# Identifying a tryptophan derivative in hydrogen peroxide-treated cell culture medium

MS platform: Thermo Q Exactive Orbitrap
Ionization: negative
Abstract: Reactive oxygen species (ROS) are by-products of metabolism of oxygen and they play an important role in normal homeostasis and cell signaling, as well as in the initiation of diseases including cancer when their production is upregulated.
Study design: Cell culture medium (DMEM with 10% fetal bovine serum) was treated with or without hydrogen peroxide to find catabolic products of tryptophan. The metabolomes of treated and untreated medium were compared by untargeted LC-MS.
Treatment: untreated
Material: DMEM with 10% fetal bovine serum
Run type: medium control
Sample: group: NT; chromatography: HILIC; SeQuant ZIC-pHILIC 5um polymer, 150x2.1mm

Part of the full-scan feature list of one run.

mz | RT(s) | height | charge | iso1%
289.0442 | 700 | 2.7e4 | - | -
164.0820 | 700 | 2.5e4 | - | -
191.0932 | 700 | 2.4e4 | - | -
287.0501 | 700 | 2.4e4 | - | -
131.0353 | 702 | 2.2e5 | - | -
121.0509 | 702 | 1.9e5 | - | -
148.0507 | 702 | 1.8e5 | - | -
122.0349 | 702 | 1.8e5 | - | -
133.0508 | 702 | 1.5e5 | - | -
157.0512 | 702 | 1.4e5 | - | -
186.0778 | 702 | 1.4e5 | - | -
159.0668 | 702 | 1.3e5 | - | -
120.0557 | 702 | 1.3e5 | - | -
171.0669 | 702 | 1.3e5 | - | -
118.0400 | 702 | 1.2e5 | - | -
175.0619 | 702 | 1.1e5 | - | -
90.0087 | 702 | 1.1e5 | - | -
150.0663 | 702 | 1.1e5 | - | -
108.0192 | 702 | 1.1e5 | - | -
181.0135 | 702 | 1.1e5 | - | -
130.0401 | 702 | 1.0e5 | - | -
147.0666 | 702 | 9.6e4 | - | -
105.0447 | 702 | 8.2e4 | - | -
202.0729 | 702 | 8.0e4 | - | -
177.0774 | 702 | 7.9e4 | - | -
305.0410 | 702 | 7.6e4 | - | -
189.0776 | 702 | 7.4e4 | - | -
397.1150 | 702 | 7.3e4 | - | -
304.0441 | 702 | 6.8e4 | - | -
198.0779 | 702 | 6.7e4 | - | -
172.0621 | 702 | 6.6e4 | - | -
162.0664 | 702 | 6.5e4 | - | -
93.0335 | 702 | 6.3e4 | - | -
144.0557 | 702 | 6.0e4 | - | -
146.0714 | 702 | 5.9e4 | - | -
160.0508 | 702 | 5.9e4 | - | -
190.0727 | 702 | 5.8e4 | - | -
187.0619 | 702 | 5.7e4 | - | -
138.0663 | 702 | 5.6e4 | - | -
116.0244 | 702 | 5.5e4 | - | -
121.0397 | 702 | 5.4e4 | - | -
216.0886 | 702 | 5.2e4 | - | -
117.0196 | 702 | 4.9e4 | - | -
214.0728 | 702 | 4.6e4 | - | -
160.0620 | 702 | 4.4e4 | - | -
162.0776 | 702 | 4.2e4 | - | -
188.0571 | 702 | 4.2e4 | - | -
158.0462 | 702 | 4.1e4 | - | -
213.0888 | 702 | 4.0e4 | - | -
210.0780 | 702 | 4.0e4 | - | -
161.0824 | 702 | 4.0e4 | - | -
257.0907 | 702 | 4.0e4 | - | -
225.0889 | 702 | 3.9e4 | - | -
119.0240 | 702 | 3.8e4 | - | -
173.0457 | 702 | 3.8e4 | - | -
185.0826 | 702 | 3.7e4 | - | -
133.0393 | 702 | 3.6e4 | - | -
204.0885 | 702 | 3.6e4 | - | -
183.0669 | 702 | 3.6e4 | - | -
309.0545 | 702 | 3.6e4 | - | -
156.0558 | 702 | 3.6e4 | - | -
200.0936 | 702 | 3.6e4 | - | -
212.0937 | 702 | 3.5e4 | - | -
125.0346 | 702 | 3.5e4 | - | -
174.0778 | 702 | 3.4e4 | - | -
111.0189 | 702 | 3.4e4 | - | -
201.0777 | 702 | 3.3e4 | - | -
214.1049 | 702 | 3.2e4 | - | -
228.0888 | 702 | 3.2e4 | - | -
96.0556 | 702 | 3.1e4 | - | -
174.0665 | 702 | 3.1e4 | - | -
146.0350 | 702 | 3.1e4 | - | -
166.0613 | 702 | 3.0e4 | - | -
165.0773 | 702 | 3.0e4 | - | -
91.0494 | 702 | 3.0e4 | - | -
188.9841 | 702 | 2.9e4 | - | -
203.0932 | 702 | 2.9e4 | - | -
108.0556 | 702 | 2.8e4 | - | -
148.0619 | 702 | 2.8e4 | - | -
158.0714 | 702 | 2.7e4 | - | -
140.0455 | 702 | 2.7e4 | - | -
196.0623 | 702 | 2.6e4 | - | -
199.0731 | 702 | 2.6e4 | - | -
164.0456 | 702 | 2.6e4 | - | -
230.1044 | 702 | 2.5e4 | - | -
193.0724 | 702 | 2.5e4 | - | -
188.0935 | 702 | 2.5e4 | - | -
142.0400 | 702 | 2.5e4 | - | -
93.0083 | 702 | 2.4e4 | - | -
237.0892 | 702 | 2.4e4 | - | -
135.0552 | 702 | 2.4e4 | - | -
189.0888 | 702 | 2.4e4 | - | -
227.1048 | 702 | 2.3e4 | - | -
139.0503 | 702 | 2.3e4 | - | -
136.0505 | 703 | 1.5e5 | - | -
124.0506 | 703 | 8.7e4 | - | -
107.0240 | 703 | 6.7e4 | - | -
173.0826 | 703 | 4.4e4 | - | -
192.9877 | 703 | 4.1e4 | - | -
167.0567 | 703 | 3.0e4 | - | -
305.9955 | 703 | 2.8e4 | - | -
106.0203 | 703 | 2.4e4 | - | -
92.0243 | 705 | 1.9e5 | - | -
82.0400 | 705 | 1.4e5 | - | -
81.0447 | 705 | 1.1e5 | - | -
110.0349 | 705 | 1.1e5 | - | -
123.0554 | 705 | 9.0e4 | - | -
215.0452 | 705 | 8.0e4 | - | -
82.0287 | 705 | 6.8e4 | - | -
95.0240 | 705 | 6.4e4 | - | -
68.0130 | 705 | 6.2e4 | - | -
236.0303 | 705 | 5.0e4 | - | -
97.0396 | 705 | 5.0e4 | - | -
84.0192 | 705 | 4.0e4 | - | -
134.0713 | 705 | 3.8e4 | - | -
69.0083 | 705 | 2.4e4 | - | -
138.0298 | 705 | 2.4e4 | - | -
77.0274 | 706 | 8.4e4 | - | -
117.0425 | 706 | 6.3e4 | - | -
299.1128 | 706 | 5.3e4 | - | -
469.1273 | 706 | 4.0e4 | - | -
229.0115 | 706 | 3.8e4 | - | -
306.9926 | 706 | 3.5e4 | - | -
386.0629 | 706 | 3.1e4 | - | -
468.1305 | 706 | 3.0e4 | - | -
193.0136 | 706 | 2.8e4 | - | -
307.1149 | 707 | 1.4e5 | 1 | 13
287.1015 | 707 | 1.2e5 | - | -
388.0146 | 707 | 3.9e4 | - | -
219.0767 | 707 | 2.5e4 | - | -
144.0143 | 709 | 5.3e4 | - | -
217.0825 | 709 | 4.0e4 | - | -
72.0080 | 709 | 3.6e4 | - | -
218.0796 | 709 | 3.4e4 | - | -
288.0986 | 709 | 2.9e4 | - | -
105.0506 | 709 | 2.9e4 | - | -
126.0162 | 709 | 2.5e4 | - | -
231.0595 | 711 | 9.5e4 | - | -
104.0533 | 711 | 9.4e4 | - | -
104.0147 | 711 | 8.8e4 | - | -
248.9836 | 711 | 8.4e4 | - | -
159.9919 | 711 | 7.2e4 | - | -
177.0396 | 711 | 5.9e4 | - | -
217.0634 | 711 | 5.9e4 | - | -
232.0566 | 711 | 5.7e4 | - | -
276.0985 | 711 | 4.6e4 | - | -
247.0933 | 711 | 4.2e4 | - | -
305.0581 | 711 | 3.9e4 | - | -
245.0925 | 711 | 3.9e4 | - | -
248.0905 | 711 | 3.5e4 | - | -
218.0603 | 711 | 3.1e4 | - | -
362.0323 | 711 | 3.0e4 | - | -
188.0170 | 711 | 2.8e4 | - | -
223.9938 | 711 | 2.5e4 | - | -
200.0226 | 711 | 2.3e4 | - | -
278.9973 | 712 | 1.1e5 | - | -
244.0955 | 712 | 7.0e4 | - | -
326.9612 | 712 | 4.7e4 | - | -
243.0985 | 712 | 4.0e4 | - | -
275.1017 | 712 | 4.0e4 | - | -
279.9974 | 712 | 3.9e4 | - | -
326.0388 | 712 | 2.9e4 | - | -
144.0268 | 713 | 7.1e4 | - | -
285.9865 | 713 | 4.3e4 | - | -
282.0077 | 713 | 4.0e4 | - | -
136.8621 | 713 | 2.8e4 | - | -
323.0288 | 715 | 2.4e5 | 1 | 10
302.5336 | 715 | 1.6e5 | 1 | 20
82.9531 | 715 | 6.7e4 | - | -
313.0446 | 715 | 6.2e4 | - | -
174.0876 | 715 | 2.6e4 | - | -
337.0535 | 715 | 2.5e4 | - | -
192.0173 | 716 | 1.1e5 | - | -
211.0251 | 716 | 5.0e4 | - | -
288.0061 | 716 | 4.9e4 | - | -
204.0639 | 716 | 4.9e4 | - | -
393.0954 | 716 | 4.0e4 | - | -
120.9798 | 716 | 3.8e4 | - | -
421.0649 | 716 | 2.8e4 | - | -
130.0612 | 716 | 2.4e4 | - | -
303.0320 | 717 | 1.6e5 | 2 | 19
232.0102 | 717 | 1.2e5 | - | -
278.0341 | 717 | 1.2e5 | - | -
233.0776 | 717 | 3.3e4 | - | -
91.0389 | 719 | 7.4e4 | - | -
94.9965 | 719 | 6.6e4 | - | -
614.1389 | 719 | 5.8e4 | 1 | 29
170.9962 | 719 | 5.4e4 | - | -
613.1417 | 719 | 4.9e4 | - | -
203.0668 | 719 | 4.1e4 | - | -
234.0747 | 719 | 2.6e4 | - | -
259.0355 | 720 | 6.6e4 | - | -
360.0165 | 720 | 3.8e4 | - | -
136.8622 | 720 | 2.7e4 | - | -
73.0284 | 721 | 1.4e5 | - | -
251.0035 | 721 | 1.1e5 | - | -
328.9812 | 721 | 7.3e4 | - | -
99.0077 | 721 | 5.3e4 | - | -
166.0138 | 721 | 2.4e4 | - | -
103.0390 | 722 | 1.1e5 | - | -
